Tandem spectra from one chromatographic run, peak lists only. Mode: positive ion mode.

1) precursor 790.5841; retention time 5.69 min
97.0098 | 17 / 168.0395 | 16 / 184.0703 | 100 / 214.9157 | 17 / 325.0631 | 17 / 331.0326 | 16 / 331.9207 | 17 / 462.8297 | 16 / 489.8156 | 17 / 490.0550 | 19 / 505.1005 | 17 / 614.7383 | 17 / 644.0267 | 22 / 673.0013 | 17 / 715.0396 | 22 / 720.1122 | 16 / 733.0220 | 17 / 744.9908 | 16 / 748.5483 | 17 / 775.3572 | 19 / 787.6576 | 47 / 787.7150 | 28

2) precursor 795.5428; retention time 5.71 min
246.9310 | 2 / 295.0727 | 2 / 310.9452 | 3 / 319.9094 | 2 / 348.1257 | 2 / 380.2078 | 3 / 420.7296 | 2 / 465.1654 | 2 / 507.0657 | 2 / 511.1623 | 2 / 524.4077 | 2 / 589.0253 | 4 / 616.3842 | 2 / 634.0805 | 2 / 714.4679 | 2 / 731.1019 | 3 / 733.8091 | 3 / 753.3934 | 2 / 790.3047 | 2 / 792.6013 | 2 / 793.3954 | 3 / 795.5445 | 100

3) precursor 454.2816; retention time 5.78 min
88.9468 | 10 / 115.0232 | 6 / 196.9885 | 7 / 216.0614 | 8 / 226.9272 | 6 / 239.1497 | 6 / 282.2755 | 10 / 305.8274 | 7 / 313.2675 | 100 / 314.2716 | 12 / 331.2035 | 6 / 333.9461 | 6 / 363.1051 | 9 / 369.1606 | 8 / 378.9176 | 8 / 406.0024 | 8 / 410.9887 | 10 / 431.0088 | 8 / 436.2852 | 9 / 437.3518 | 6 / 438.2405 | 7 / 454.2846 | 15

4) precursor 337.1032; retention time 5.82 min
97.1001 | 8 / 100.1116 | 5 / 186.9376 | 6 / 188.9107 | 7 / 203.0987 | 4 / 211.9254 | 9 / 213.1096 | 5 / 224.9389 | 6 / 235.1452 | 4 / 237.1144 | 6 / 267.2668 | 6 / 279.9037 | 6 / 293.8662 | 7 / 308.8887 | 7 / 309.9670 | 6 / 313.0361 | 5 / 316.6777 | 8 / 331.2084 | 7 / 331.2312 | 7 / 335.2120 | 4 / 337.1013 | 100

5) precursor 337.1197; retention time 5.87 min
80.9476 | 71 / 145.0334 | 81 / 147.9989 | 81 / 149.1331 | 65 / 239.9168 | 100 / 255.0295 | 87 / 264.9589 | 71 / 275.1539 | 58 / 277.2015 | 74 / 297.0521 | 97 / 313.2024 | 84 / 332.2123 | 58 / 332.8722 | 97

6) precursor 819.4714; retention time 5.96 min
129.0354 | 8 / 137.0209 | 9 / 142.0478 | 8 / 171.1120 | 8 / 184.0717 | 34 / 204.9272 | 9 / 231.9359 | 8 / 334.9885 | 8 / 355.0578 | 9 / 421.1667 | 8 / 421.2296 | 100 / 422.2399 | 13 / 498.8810 | 8 / 512.8526 | 8 / 513.3521 | 8 / 597.2064 | 8 / 645.7917 | 9 / 703.9875 | 8 / 729.6666 | 9 / 749.7125 | 8 / 777.9686 | 8 / 816.9232 | 9

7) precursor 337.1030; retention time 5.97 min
99.1121 | 6 / 164.1122 | 5 / 215.9718 | 6 / 226.8587 | 5 / 246.9162 | 5 / 260.0337 | 6 / 264.2534 | 5 / 268.8684 | 4 / 270.8730 | 5 / 284.9608 | 4 / 307.8036 | 7 / 311.9747 | 6 / 314.1010 | 6 / 314.9370 | 6 / 319.1855 | 7 / 330.9103 | 5 / 337.1015 | 100

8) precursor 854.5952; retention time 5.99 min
80.9472 | 67 / 154.0137 | 38 / 216.9246 | 43 / 233.0203 | 36 / 281.0423 | 38 / 323.0215 | 36 / 328.8307 | 47 / 334.0706 | 45 / 375.8816 | 41 / 429.0163 | 47 / 429.1461 | 43 / 445.1105 | 41 / 500.9834 | 100 / 632.0820 | 69 / 698.2677 | 41 / 721.0177 | 47 / 736.8908 | 38 / 809.9835 | 40 / 812.0360 | 38 / 818.4711 | 38 / 834.9830 | 48 / 852.9684 | 38

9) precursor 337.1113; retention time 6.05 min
81.0750 | 44 / 95.0884 | 76 / 160.9586 | 51 / 235.1487 | 56 / 237.0312 | 40 / 250.9974 | 42 / 251.9413 | 64 / 266.9710 | 51 / 292.9401 | 47 / 293.0096 | 36 / 303.7373 | 49 / 315.1992 | 53 / 321.2062 | 47 / 323.7095 | 53 / 332.2178 | 64 / 335.1249 | 100 / 335.3067 | 53

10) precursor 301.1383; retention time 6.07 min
84.9614 | 7 / 88.0290 | 11 / 155.9447 | 6 / 172.9486 | 7 / 179.0214 | 6 / 181.0363 | 6 / 199.0560 | 6 / 211.9334 | 5 / 216.9787 | 6 / 222.9392 | 6 / 226.9699 | 7 / 246.9768 | 7 / 249.0627 | 11 / 261.0437 | 6 / 265.1282 | 5 / 265.2524 | 8 / 267.1638 | 8 / 275.0084 | 6 / 281.1456 | 6 / 282.9207 | 7 / 284.1269 | 6 / 301.1405 | 100

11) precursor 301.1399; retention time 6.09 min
83.0888 | 5 / 95.0881 | 8 / 136.9304 | 7 / 165.1250 | 7 / 169.9879 | 6 / 192.9575 | 8 / 217.9779 | 7 / 223.1683 | 7 / 236.9184 | 6 / 236.9822 | 6 / 238.8833 | 10 / 239.0985 | 7 / 245.0174 | 7 / 245.0746 | 10 / 250.9147 | 12 / 271.0740 | 6 / 277.0940 | 9 / 279.8652 | 9 / 284.2937 | 6 / 297.0523 | 6 / 301.1383 | 100

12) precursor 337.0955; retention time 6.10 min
99.0800 | 61 / 158.9267 | 64 / 174.9827 | 83 / 193.9596 | 53 / 231.0993 | 47 / 308.9169 | 61 / 316.9775 | 64 / 322.1091 | 75 / 331.2230 | 100 / 334.0424 | 81 / 335.2357 | 67

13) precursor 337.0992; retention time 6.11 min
84.9623 | 11 / 98.0978 | 11 / 109.0264 | 9 / 176.0251 | 8 / 176.1017 | 7 / 185.9698 | 7 / 186.8692 | 7 / 200.8883 | 7 / 217.9358 | 7 / 227.9644 | 11 / 260.9228 | 7 / 272.8812 | 9 / 290.9122 | 6 / 311.0663 | 7 / 319.2409 | 10 / 332.2106 | 6 / 335.2527 | 5 / 337.1019 | 100

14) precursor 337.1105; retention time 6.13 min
110.9608 | 66 / 139.1044 | 56 / 160.0833 | 49 / 177.0463 | 49 / 189.1616 | 78 / 231.0557 | 49 / 237.0939 | 44 / 248.0928 | 54 / 252.0143 | 66 / 274.9100 | 73 / 295.1669 | 85 / 301.1505 | 39 / 313.0402 | 66 / 313.2103 | 63 / 314.0788 | 100 / 332.9212 | 41 / 333.9620 | 41 / 335.1828 | 56

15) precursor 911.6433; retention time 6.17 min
158.9630 | 7 / 195.1367 | 6 / 203.0395 | 6 / 204.0684 | 10 / 287.9890 | 8 / 299.0612 | 8 / 317.0711 | 7 / 331.3459 | 9 / 378.8779 | 8 / 397.0162 | 8 / 399.9982 | 8 / 444.9279 | 8 / 483.2823 | 6 / 506.0749 | 9 / 544.1581 | 6 / 648.3093 | 8 / 669.8968 | 8 / 734.9483 | 7 / 862.9107 | 7 / 872.1480 | 7 / 909.8922 | 7 / 911.6315 | 100

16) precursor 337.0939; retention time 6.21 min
81.0739 | 84 / 135.1187 | 55 / 147.1198 | 100 / 153.0543 | 58 / 180.0115 | 81 / 184.0620 | 94 / 203.1789 | 68 / 273.9847 | 52 / 274.9109 | 77 / 280.0735 | 74 / 288.9110 | 52 / 291.0014 | 81 / 291.1925 | 58 / 296.1137 | 77 / 302.7949 | 55 / 302.9496 | 55 / 313.2090 | 58 / 315.7050 | 84 / 319.1848 | 58 / 331.2160 | 74

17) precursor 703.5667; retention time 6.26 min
138.0289 | 12 / 184.0729 | 100 / 186.0816 | 9 / 232.8836 | 7 / 274.0673 | 6 / 301.0845 | 5 / 322.2969 | 6 / 376.2759 | 6 / 414.8872 | 5 / 433.0410 | 8 / 479.7993 | 6 / 480.5327 | 7 / 499.2112 | 6 / 521.4642 | 8 / 558.4171 | 6 / 563.5297 | 12 / 611.2684 | 6 / 612.4048 | 6 / 614.0812 | 5 / 630.5613 | 6 / 644.0027 | 10 / 645.0027 | 5

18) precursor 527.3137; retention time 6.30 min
88.0414 | 13 / 104.1050 | 8 / 106.0511 | 14 / 131.0734 | 7 / 183.0189 | 6 / 260.0522 | 9 / 341.3026 | 100 / 342.3156 | 10 / 343.1340 | 8 / 413.3144 | 11 / 421.2584 | 13 / 422.2833 | 7 / 467.3112 | 7 / 472.1330 | 7 / 478.0996 | 7 / 487.0253 | 10 / 508.3021 | 15 / 510.7469 | 8 / 515.1912 | 6 / 524.3123 | 6 / 525.3030 | 8 / 525.3782 | 6

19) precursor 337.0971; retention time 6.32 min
97.1019 | 70 / 154.0860 | 82 / 155.0112 | 61 / 159.0282 | 76 / 165.0897 | 73 / 177.0031 | 73 / 206.1194 | 52 / 215.0162 | 61 / 233.0801 | 58 / 284.1613 | 82 / 297.1025 | 55 / 312.9208 | 100 / 335.1565 | 76 / 335.2211 | 61 / 335.2464 | 61

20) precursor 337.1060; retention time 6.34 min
101.9581 | 12 / 136.0481 | 8 / 158.9318 | 6 / 171.0323 | 7 / 190.9648 | 7 / 197.0728 | 6 / 198.9223 | 6 / 204.8880 | 6 / 258.0739 | 6 / 278.9308 | 9 / 294.8295 | 8 / 300.9225 | 11 / 302.0373 | 7 / 335.0084 | 6 / 335.2354 | 12 / 335.3136 | 11 / 337.1038 | 100

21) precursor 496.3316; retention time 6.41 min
81.0351 | 10 / 88.0415 | 11 / 101.0682 | 12 / 121.0988 | 10 / 147.0253 | 7 / 147.0749 | 8 / 173.0390 | 8 / 186.1208 | 8 / 246.0723 | 7 / 259.9877 | 7 / 313.2693 | 23 / 322.3453 | 11 / 358.8438 | 7 / 363.4403 | 9 / 365.0014 | 10 / 422.4498 | 9 / 441.2988 | 7 / 445.2462 | 9 / 450.2211 | 10 / 464.1758 | 8 / 480.2747 | 7 / 496.3275 | 100

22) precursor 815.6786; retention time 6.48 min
171.1104 | 6 / 184.0716 | 100 / 184.8379 | 7 / 185.0815 | 9 / 362.8782 | 6 / 461.2463 | 6 / 487.1281 | 7 / 489.2990 | 7 / 506.8556 | 9 / 517.5298 | 7 / 523.2482 | 6 / 552.5317 | 7 / 552.5652 | 7 / 553.4324 | 7 / 553.5345 | 13 / 554.5405 | 7 / 565.5294 | 8 / 568.3247 | 6 / 647.8115 | 6 / 780.5134 | 8 / 794.0990 | 7 / 813.6823 | 15

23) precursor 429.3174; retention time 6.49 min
90.0443 | 8 / 95.0860 | 4 / 99.9901 | 4 / 118.0848 | 5 / 169.0062 | 5 / 190.0131 | 4 / 197.1143 | 4 / 206.9264 | 5 / 222.1406 | 4 / 243.1453 | 4 / 292.9106 | 5 / 300.9544 | 4 / 327.0778 | 5 / 349.2249 | 5 / 362.8846 | 6 / 375.1158 | 5 / 394.4542 | 5 / 394.9968 | 5 / 402.2324 | 5 / 420.4068 | 4 / 427.3403 | 5 / 429.3156 | 100

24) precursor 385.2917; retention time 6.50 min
133.9667 | 8 / 140.9177 | 8 / 141.0728 | 7 / 154.9313 | 5 / 223.0620 | 6 / 224.2547 | 5 / 268.9944 | 6 / 283.2560 | 4 / 289.2024 | 10 / 290.9424 | 5 / 303.0088 | 7 / 303.1834 | 5 / 306.0514 | 6 / 315.0512 | 7 / 315.2234 | 5 / 317.0677 | 9 / 325.3217 | 4 / 340.9838 | 7 / 342.0191 | 5 / 377.0356 | 6 / 383.4187 | 5 / 385.2908 | 100

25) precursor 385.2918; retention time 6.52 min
111.1174 | 5 / 177.0161 | 7 / 184.0669 | 5 / 191.2084 | 7 / 231.1702 | 6 / 252.0090 | 7 / 264.2566 | 8 / 294.0505 | 6 / 299.9309 | 8 / 302.9145 | 5 / 317.9229 | 8 / 322.9169 | 5 / 324.3371 | 5 / 325.3246 | 11 / 336.0132 | 8 / 337.2080 | 5 / 341.0045 | 9 / 353.1755 | 9 / 361.9725 | 7 / 363.3067 | 5 / 365.1126 | 6 / 385.2908 | 100

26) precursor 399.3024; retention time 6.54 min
80.9502 | 6 / 85.0327 | 5 / 159.0009 | 7 / 187.0689 | 4 / 200.9806 | 6 / 212.1844 | 5 / 215.0260 | 6 / 246.9734 | 7 / 262.0857 | 6 / 270.9426 | 5 / 281.8927 | 7 / 283.2682 | 4 / 295.8112 | 8 / 303.1393 | 5 / 310.2798 | 4 / 313.2008 | 7 / 328.9937 | 4 / 332.8898 | 6 / 337.1996 | 6 / 371.2478 | 12 / 373.9571 | 6 / 399.3077 | 100

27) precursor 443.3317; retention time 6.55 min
137.1092 | 5 / 197.9631 | 6 / 227.0615 | 7 / 255.9564 | 4 / 260.1292 | 7 / 266.9459 | 4 / 283.2712 | 7 / 290.9213 | 4 / 306.7142 | 5 / 346.1962 | 6 / 355.2156 | 6 / 382.8428 | 5 / 398.9750 | 5 / 418.9744 | 5 / 422.8290 | 4 / 423.3383 | 4 / 430.3093 | 7 / 432.5134 | 6 / 443.3300 | 100

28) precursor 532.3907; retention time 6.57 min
151.1408 | 40 / 177.0166 | 51 / 194.9353 | 55 / 194.9628 | 49 / 294.0786 | 45 / 310.9415 | 38 / 348.7745 | 35 / 361.6623 | 40 / 386.9063 | 36 / 414.5002 | 100 / 445.2170 | 44 / 460.0934 | 36 / 465.0483 | 42 / 470.2856 | 38 / 472.7174 | 29 / 473.3080 | 33 / 474.0320 | 58 / 477.3248 | 42 / 487.7928 | 44 / 497.3097 | 53 / 497.8350 | 49 / 530.3888 | 75

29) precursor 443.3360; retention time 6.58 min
85.0664 | 6 / 169.0890 | 5 / 194.9482 | 6 / 231.0093 | 5 / 232.0590 | 5 / 233.0307 | 6 / 263.9613 | 5 / 274.9116 | 4 / 304.8818 | 4 / 345.1432 | 6 / 367.0111 | 5 / 385.0222 | 4 / 391.2087 | 4 / 392.1743 | 5 / 396.1139 | 5 / 396.1626 | 5 / 399.2264 | 7 / 404.9744 | 7 / 418.9031 | 6 / 419.2249 | 9 / 438.8890 | 4 / 443.3378 | 100

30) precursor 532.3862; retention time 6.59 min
110.1049 | 22 / 135.9655 | 26 / 161.0025 | 22 / 164.0028 | 54 / 174.9910 | 18 / 184.9516 | 17 / 195.0031 | 36 / 198.9718 | 16 / 209.9899 | 24 / 255.9831 | 17 / 352.9723 | 40 / 366.9125 | 15 / 392.7217 | 22 / 399.2200 | 21 / 408.1912 | 17 / 423.9639 | 16 / 427.3104 | 21 / 459.5247 | 19 / 461.8176 | 15 / 497.3640 | 35 / 529.2460 | 15 / 532.3891 | 100

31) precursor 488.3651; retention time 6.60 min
98.9813 | 9 / 123.0935 | 8 / 124.0787 | 9 / 135.1146 | 11 / 136.9160 | 11 / 154.9995 | 8 / 189.0592 | 9 / 195.8408 | 8 / 211.0284 | 10 / 226.9457 | 9 / 253.0797 | 10 / 273.9547 | 9 / 274.9091 | 9 / 313.2751 | 29 / 333.1543 | 11 / 340.3020 | 9 / 369.9863 | 14 / 380.8695 | 11 / 386.0835 | 11 / 397.7677 | 11 / 486.2699 | 8 / 488.3619 | 100

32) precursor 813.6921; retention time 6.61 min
86.0983 | 4 / 184.0736 | 100 / 185.0722 | 7 / 210.8888 | 4 / 264.2695 | 6 / 310.8823 | 4 / 326.3066 | 7 / 368.9984 | 4 / 497.7292 | 5 / 498.2772 | 4 / 531.8558 | 4 / 551.7303 | 5 / 552.5420 | 11 / 553.5358 | 6 / 612.5488 | 4 / 723.5595 | 5 / 728.5259 | 4 / 762.9876 | 5 / 771.7837 | 6 / 787.9028 | 5 / 811.5022 | 8 / 813.6835 | 17

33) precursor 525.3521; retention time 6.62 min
88.0453 | 9 / 99.8904 | 9 / 106.0536 | 37 / 109.1005 | 10 / 142.0259 | 9 / 155.0129 | 26 / 184.0851 | 8 / 192.9240 | 8 / 192.9562 | 12 / 260.0515 | 13 / 339.2851 | 16 / 340.9772 | 11 / 341.3049 | 100 / 342.3051 | 45 / 387.9556 | 10 / 421.2768 | 18 / 422.2799 | 18 / 450.9753 | 8 / 461.2272 | 8 / 476.0303 | 8 / 481.1641 | 8 / 525.3546 | 45

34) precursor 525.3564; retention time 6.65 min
88.0412 | 14 / 98.9814 | 7 / 106.0520 | 25 / 145.1203 | 6 / 151.0745 | 7 / 154.9963 | 6 / 155.0160 | 9 / 175.1335 | 6 / 336.2355 | 6 / 339.2803 | 7 / 340.2883 | 6 / 341.3050 | 60 / 342.3036 | 26 / 354.2924 | 14 / 424.8769 | 6 / 436.3363 | 6 / 452.0763 | 7 / 459.1874 | 7 / 503.0507 | 6 / 508.2956 | 11 / 518.9247 | 8 / 525.3517 | 100

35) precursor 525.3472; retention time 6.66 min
98.9872 | 11 / 106.0462 | 18 / 146.1385 | 12 / 173.0121 | 13 / 186.0263 | 10 / 217.1814 | 10 / 241.1871 | 11 / 267.2699 | 17 / 340.0704 | 10 / 341.3021 | 94 / 342.3091 | 11 / 354.3058 | 15 / 356.2826 | 16 / 370.0872 | 10 / 419.2456 | 13 / 421.2787 | 18 / 422.2751 | 13 / 430.3152 | 14 / 452.2040 | 10 / 464.0161 | 14 / 508.3044 | 25 / 525.3448 | 100

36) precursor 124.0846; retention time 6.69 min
79.0619 | 7 / 84.9569 | 5 / 107.0631 | 9 / 124.0865 | 100

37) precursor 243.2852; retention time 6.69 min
137.9743 | 83 / 172.0747 | 47 / 184.8804 | 75 / 187.1053 | 47 / 193.0435 | 83 / 203.0016 | 92 / 220.9934 | 100 / 239.0057 | 56

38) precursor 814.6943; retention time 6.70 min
86.0972 | 5 / 140.0731 | 3 / 184.0714 | 100 / 185.0700 | 5 / 202.0201 | 4 / 272.9995 | 5 / 374.8625 | 3 / 387.2640 | 3 / 443.8819 | 3 / 552.5312 | 19 / 553.5419 | 7 / 555.2771 | 3 / 573.5678 | 5 / 611.5353 | 4 / 619.5659 | 3 / 625.0369 | 3 / 689.2184 | 4 / 771.0092 | 3 / 792.6832 | 3 / 811.6594 | 4 / 812.5813 | 5 / 814.6909 | 15

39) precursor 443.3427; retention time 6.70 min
157.9004 | 79 / 213.0383 | 50 / 279.2426 | 45 / 305.9097 | 50 / 352.8932 | 47 / 360.2248 | 66 / 417.8137 | 76 / 422.8812 | 58 / 423.0096 | 100 / 436.2302 | 63 / 441.2109 | 55

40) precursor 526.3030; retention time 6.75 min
85.1090 | 6 / 88.0413 | 13 / 98.9864 | 8 / 106.0497 | 9 / 121.1007 | 6 / 155.0134 | 7 / 234.0797 | 5 / 308.2927 | 7 / 341.3047 | 100 / 342.3086 | 10 / 343.3088 | 5 / 355.2999 | 5 / 421.2719 | 28 / 422.2754 | 6 / 439.2818 | 6 / 455.6875 | 6 / 479.1141 | 6 / 508.2971 | 19 / 509.4161 | 5 / 524.3154 | 8 / 524.3743 | 7 / 526.3024 | 10

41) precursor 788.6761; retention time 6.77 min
184.0075 | 5 / 184.0715 | 100 / 185.0737 | 22 / 203.0281 | 5 / 231.0135 | 5 / 237.2331 | 4 / 240.8318 | 5 / 256.9626 | 6 / 279.2843 | 4 / 330.2101 | 5 / 360.2013 | 6 / 439.0813 | 4 / 444.7651 | 9 / 444.9377 | 4 / 588.9967 | 5 / 676.7015 | 4 / 726.7339 | 4 / 737.9564 | 4 / 745.0266 | 5 / 757.0292 | 5 / 785.5905 | 4 / 788.6705 | 13

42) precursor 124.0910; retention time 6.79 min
90.9418 | 100 / 113.9569 | 47

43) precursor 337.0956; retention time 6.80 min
163.0569 | 56 / 261.7223 | 100 / 263.1453 | 56 / 288.2085 | 64 / 290.1513 | 75 / 308.8942 | 67 / 313.9391 | 44 / 331.2149 | 61 / 335.1784 | 53

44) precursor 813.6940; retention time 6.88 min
86.0986 | 5 / 165.9830 | 3 / 184.0725 | 100 / 185.0733 | 8 / 264.2739 | 7 / 336.8738 | 2 / 390.8354 | 2 / 400.7436 | 2 / 425.0736 | 3 / 462.4043 | 2 / 478.8187 | 2 / 483.2278 | 3 / 509.3553 | 3 / 552.5393 | 9 / 553.5344 | 5 / 579.0861 | 4 / 625.2620 | 3 / 628.6074 | 4 / 764.9880 | 3 / 766.9459 | 3 / 811.7047 | 4 / 813.7053 | 10

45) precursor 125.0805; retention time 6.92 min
84.9602 | 67 / 102.9741 | 43 / 115.9596 | 20 / 125.0826 | 100

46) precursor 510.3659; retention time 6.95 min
95.0876 | 17 / 106.0536 | 13 / 121.1028 | 8 / 137.1116 | 8 / 138.0508 | 10 / 142.0252 | 100 / 143.0288 | 17 / 147.1156 | 11 / 155.0085 | 11 / 173.0205 | 16 / 215.0674 | 9 / 247.2383 | 8 / 262.8613 | 9 / 275.9473 | 8 / 276.9510 | 8 / 313.2804 | 8 / 327.2856 | 9 / 337.2641 | 12 / 340.2899 | 8 / 369.3500 | 96 / 370.3556 | 10 / 510.3615 | 16

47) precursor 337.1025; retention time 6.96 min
130.0293 | 5 / 218.0684 | 6 / 241.0014 | 6 / 274.8795 | 6 / 278.2422 | 8 / 278.8974 | 6 / 297.0959 | 6 / 303.2941 | 6 / 319.2169 | 4 / 321.2979 | 7 / 326.1908 | 6 / 328.9117 | 6 / 335.1789 | 7 / 337.1032 | 100

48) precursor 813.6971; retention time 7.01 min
91.0411 | 3 / 123.1162 | 3 / 124.9983 | 3 / 174.0846 | 2 / 184.0727 | 100 / 185.0730 | 4 / 186.0750 | 4 / 204.0906 | 3 / 264.2730 | 5 / 444.7961 | 2 / 451.2553 | 3 / 512.2255 | 2 / 552.5323 | 12 / 553.5460 | 4 / 554.5491 | 3 / 661.9543 | 3 / 710.4178 | 3 / 734.0756 | 2 / 792.6594 | 3 / 793.6799 | 3 / 809.4706 | 3 / 811.6456 | 3

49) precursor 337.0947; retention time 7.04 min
85.0671 | 75 / 109.0946 | 100 / 187.9692 | 64 / 275.0035 | 68 / 284.1143 | 82 / 305.1279 | 68 / 313.0656 | 100

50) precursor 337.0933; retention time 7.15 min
80.9494 | 68 / 85.0697 | 59 / 184.0672 | 54 / 185.9218 | 97 / 266.1079 | 92 / 293.0717 | 70 / 295.8211 | 49 / 331.2167 | 54 / 335.2180 | 100 / 335.2661 | 57

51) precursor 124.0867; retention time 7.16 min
123.0566 | 5 / 123.0834 | 10 / 124.0884 | 100 / 124.1187 | 5

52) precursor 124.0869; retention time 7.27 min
123.0646 | 7 / 123.0936 | 15 / 124.0451 | 5 / 124.0583 | 7 / 124.0841 | 100

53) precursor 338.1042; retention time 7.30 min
99.1177 | 58 / 158.9625 | 42 / 204.9328 | 71 / 249.2242 | 42 / 267.1281 | 82 / 267.2621 | 53 / 291.2855 | 100 / 292.8375 | 40

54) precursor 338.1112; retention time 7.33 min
83.0873 | 26 / 140.0669 | 20 / 184.0760 | 34 / 242.8501 | 34 / 283.9505 | 47 / 297.1201 | 18 / 338.1068 | 100

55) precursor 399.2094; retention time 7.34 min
136.1217 | 6 / 165.1045 | 9 / 184.0746 | 5 / 199.0736 | 10 / 202.0414 | 8 / 208.9194 | 7 / 219.9069 | 6 / 289.9530 | 8 / 311.9485 | 6 / 337.2011 | 7 / 357.2316 | 9 / 380.2613 | 9 / 397.3013 | 7 / 399.2117 | 100

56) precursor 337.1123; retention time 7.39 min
139.1086 | 70 / 157.0213 | 93 / 184.8834 | 67 / 203.0288 | 89 / 204.1612 | 74 / 210.0844 | 89 / 302.8011 | 70 / 331.2165 | 100 / 335.2515 | 81

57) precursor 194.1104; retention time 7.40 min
107.0551 | 8 / 135.0458 | 22 / 136.0545 | 6 / 167.0982 | 7 / 169.9500 | 5 / 194.1134 | 100

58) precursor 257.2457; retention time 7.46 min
83.0870 | 12 / 85.1033 | 11 / 99.1231 | 6 / 103.0758 | 7 / 113.1380 | 8 / 125.0972 | 14 / 131.9737 | 5 / 135.1181 | 5 / 139.1150 | 13 / 140.1143 | 6 / 145.1199 | 5 / 157.9960 | 6 / 162.1154 | 5 / 173.1533 | 11 / 177.1665 | 11 / 202.1860 | 8 / 204.1100 | 8 / 228.8790 | 5 / 239.0834 | 6 / 257.2428 | 100

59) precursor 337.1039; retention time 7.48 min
121.0246 | 4 / 169.9360 | 4 / 182.1646 | 5 / 183.0819 | 4 / 194.9092 | 5 / 208.0861 | 5 / 239.9212 | 6 / 252.9923 | 5 / 308.9000 | 4 / 331.2108 | 14 / 332.2153 | 4 / 333.2082 | 4 / 337.1032 | 100

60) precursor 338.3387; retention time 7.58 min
95.0878 | 42 / 100.0762 | 44 / 134.9997 | 62 / 148.9346 | 60 / 173.0823 | 56 / 189.0053 | 51 / 272.9684 | 44 / 319.0577 | 38 / 319.3404 | 42 / 321.3140 | 58 / 336.1712 | 60 / 338.3361 | 100

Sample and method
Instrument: impact
Run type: blank
Method: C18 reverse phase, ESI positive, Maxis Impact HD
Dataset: Malawi Legume Study
Keywords: Stool, metabolomics
